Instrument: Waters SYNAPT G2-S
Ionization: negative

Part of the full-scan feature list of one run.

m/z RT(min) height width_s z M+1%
308.080 1.24 2.7e3 6 - -
204.087 1.24 1.4e3 3 - -
188.056 1.24 1.2e3 4 - -
295.103 1.24 1.2e3 11 - -
257.077 1.24 1.1e3 3 - -
246.005 1.24 9.7e2 7 - -
230.067 1.24 6.5e2 5 - -
128.071 1.24 6.0e2 6 - -
343.915 1.24 4.2e2 5 - -
315.072 1.24 3.9e2 6 - -
401.038 1.24 2.8e2 7 - -
139.003 1.24 2.3e2 4 - -
162.022 1.25 2.6e3 6 - -
165.021 1.25 2.2e3 6 - -
172.061 1.25 1.9e3 4 - -
301.055 1.25 1.5e3 4 - -
362.051 1.25 1.5e3 5 - -
184.061 1.25 1.3e3 6 - -
191.055 1.25 7.7e2 7 - -
402.996 1.25 6.3e2 6 - -
282.065 1.25 2.4e2 9 - -
260.078 1.25 2.4e2 25 - -
212.056 1.25 2.3e2 6 - -
563.125 1.25 2.2e2 6 - -
188.986 1.27 2.3e3 7 - -
167.034 1.27 1.7e3 7 - -
614.243 1.27 1.3e3 6 - -
277.002 1.27 1.2e3 5 - -
183.027 1.27 9.3e2 7 - -
134.047 1.27 7.6e2 4 - -
233.061 1.27 5.0e2 4 - -
217.987 1.27 4.6e2 5 - -
146.046 1.27 3.3e2 8 - -
355.065 1.27 2.5e2 10 - -
205.071 1.27 2.2e2 8 - -
175.024 1.29 2.3e3 6 - -
113.024 1.29 2.0e3 9 - -
657.097 1.29 2.0e3 5 - -
117.055 1.29 1.8e3 6 - -
345.080 1.29 1.3e3 5 - -
243.098 1.29 1.3e3 4 - -
101.024 1.29 1.2e3 5 - -
620.037 1.29 1.2e3 5 - -
336.909 1.29 1.0e3 8 - -
313.053 1.29 9.8e2 5 - -
536.046 1.29 7.0e2 5 - -
357.043 1.29 6.0e2 5 - -
158.081 1.29 4.6e2 7 - -
470.092 1.29 3.9e2 6 - -
428.042 1.29 3.3e2 12 - -
124.016 1.29 2.7e2 5 - -
367.027 1.29 2.3e2 10 - -
148.973 1.29 2.1e2 6 - -
344.040 1.32 3.3e3 5 - -
281.027 1.32 3.0e3 4 - -
282.084 1.32 2.6e3 4 - -
202.072 1.32 1.9e3 6 - -
481.071 1.32 1.8e3 5 1 11
320.935 1.32 1.7e3 7 - -
231.991 1.32 1.6e3 5 - -
232.028 1.32 1.3e3 11 - -
248.969 1.32 8.8e2 6 - -
130.087 1.32 8.8e2 6 - -
471.927 1.32 7.1e2 5 - -
139.040 1.32 5.4e2 11 - -
133.050 1.32 4.0e2 5 - -
314.943 1.32 3.9e2 7 - -
219.995 1.32 3.1e2 18 - -
140.071 1.32 2.9e2 14 - -
209.030 1.32 2.6e2 7 - -
123.008 1.32 2.1e2 8 - -
338.906 1.32 2.1e2 7 - -
263.023 1.33 1.4e3 8 - -
369.007 1.33 1.0e3 5 - -
303.029 1.33 1.0e3 6 - -
383.120 1.33 9.7e2 3 - -
406.961 1.33 8.5e2 6 - -
200.056 1.33 7.3e2 7 - -
341.146 1.33 5.9e2 6 - -
651.100 1.33 3.1e2 5 - -
292.955 1.33 3.1e2 8 - -
306.064 1.33 3.0e2 5 - -
151.001 1.33 2.2e2 9 - -
147.066 1.35 1.5e3 6 - -
250.039 1.35 1.3e3 7 - -
317.099 1.35 9.2e2 3 - -
519.100 1.35 7.8e2 7 - -
202.966 1.35 3.5e2 8 - -
186.077 1.37 3.5e3 6 1 12
108.045 1.37 2.8e3 4 - -
142.087 1.37 1.3e3 6 - -
307.951 1.37 9.2e2 3 - -
269.125 1.37 6.0e2 5 - -
114.092 1.37 6.0e2 5 - -
323.097 1.37 5.5e2 17 - -
317.051 1.37 4.6e2 8 - -
245.014 1.37 3.8e2 4 - -
230.012 1.39 1.3e3 3 - -
141.019 1.39 1.0e3 4 - -
276.107 1.39 2.0e2 9 - -
234.991 1.40 3.7e3 4 - -
200.002 1.40 1.7e3 5 - -
281.991 1.40 1.3e3 6 - -
351.039 1.40 9.6e2 4 - -
155.035 1.40 5.2e2 7 - -
154.014 1.40 4.6e2 3 - -
331.066 1.40 3.0e2 7 - -
169.014 1.40 2.5e2 13 - -
358.077 1.42 2.9e3 4 - -
144.066 1.42 2.6e3 4 - -
281.088 1.42 1.4e3 4 - -
238.083 1.42 9.8e2 4 - -
195.077 1.42 8.5e2 4 - -
341.048 1.42 7.9e2 4 - -
639.142 1.42 7.7e2 6 - -
439.016 1.42 7.6e2 3 - -
178.051 1.42 7.1e2 4 - -
202.017 1.42 5.4e2 7 - -
231.098 1.42 3.3e2 5 - -
326.051 1.44 2.1e3 3 - -
663.130 1.44 1.3e3 3 - -
535.168 1.44 1.3e3 4 - -
338.051 1.44 9.7e2 10 1 33
145.050 1.44 9.0e2 6 - -
335.052 1.44 4.7e2 6 - -
131.034 1.44 2.9e2 7 - -
356.062 1.44 2.6e2 5 - -
202.108 1.44 2.5e2 7 - -
263.023 1.45 3.2e3 5 - -
375.129 1.45 2.1e3 6 - -
200.092 1.45 1.5e3 5 - -
278.070 1.45 1.0e3 7 - -
179.055 1.45 8.1e2 3 - -
226.011 1.45 7.3e2 5 - -
481.106 1.45 6.9e2 5 - -
192.981 1.45 6.6e2 7 - -
432.126 1.45 6.5e2 7 - -
188.092 1.45 6.4e2 4 - -
267.066 1.45 4.7e2 3 - -
213.123 1.45 3.9e2 4 - -
431.110 1.45 3.6e2 11 - -
170.045 1.47 2.0e3 6 - -
296.081 1.47 1.7e3 5 - -
417.009 1.47 1.5e3 7 - -
232.028 1.47 1.3e3 7 - -
126.055 1.47 1.2e3 6 - -
250.039 1.47 1.1e3 5 - -
172.097 1.47 1.0e3 7 - -
210.038 1.47 9.1e2 6 - -
262.076 1.47 8.8e2 6 - -
327.130 1.47 8.5e2 5 - -
290.086 1.47 7.7e2 8 - -
254.991 1.47 7.5e2 10 - -
259.092 1.47 7.4e2 6 - -
345.141 1.47 3.7e2 8 - -
227.017 1.47 2.1e2 6 - -
116.034 1.50 2.3e3 5 - -
340.068 1.50 1.5e3 5 - -
409.125 1.50 1.3e3 4 - -
398.146 1.50 9.3e2 6 - -
241.082 1.50 9.3e2 5 - -
387.094 1.50 6.5e2 6 - -
344.039 1.50 5.6e2 6 - -
220.064 1.50 5.0e2 4 - -
219.077 1.52 2.4e3 3 - -
245.059 1.52 2.1e3 5 - -
313.056 1.52 2.0e3 5 - -
299.076 1.52 2.0e3 3 1 22
485.091 1.52 1.9e3 4 - -
277.998 1.52 1.7e3 7 - -
501.063 1.52 8.1e2 4 - -
302.089 1.52 5.9e2 5 - -
192.023 1.52 5.0e2 22 - -
285.052 1.52 5.0e2 4 - -
200.952 1.52 4.4e2 8 - -
272.992 1.52 3.5e2 13 - -
341.087 1.52 3.4e2 11 - -
417.102 1.52 3.3e2 12 - -
335.038 1.52 3.2e2 6 - -
333.078 1.52 2.5e2 8 - -
279.019 1.52 2.3e2 11 - -
213.087 1.53 3.4e3 6 - -
251.113 1.53 2.5e3 3 - -
519.098 1.53 2.2e3 4 1 25
206.059 1.53 1.4e3 4 - -
248.023 1.53 1.1e3 6 - -
207.044 1.53 1.0e3 4 - -
287.089 1.53 7.8e2 9 - -
561.076 1.53 5.2e2 6 - -
234.006 1.53 4.4e2 4 - -
386.118 1.53 4.0e2 4 - -
153.019 1.53 3.4e2 8 - -
591.252 1.53 3.2e2 4 - -
274.129 1.53 2.6e2 10 - -
165.019 1.53 2.5e2 9 - -
120.012 1.55 3.6e3 4 - -
203.997 1.55 3.4e3 4 - -
277.001 1.55 2.4e3 8 - -
454.192 1.55 1.6e3 5 1 16
171.065 1.55 1.4e3 5 - -
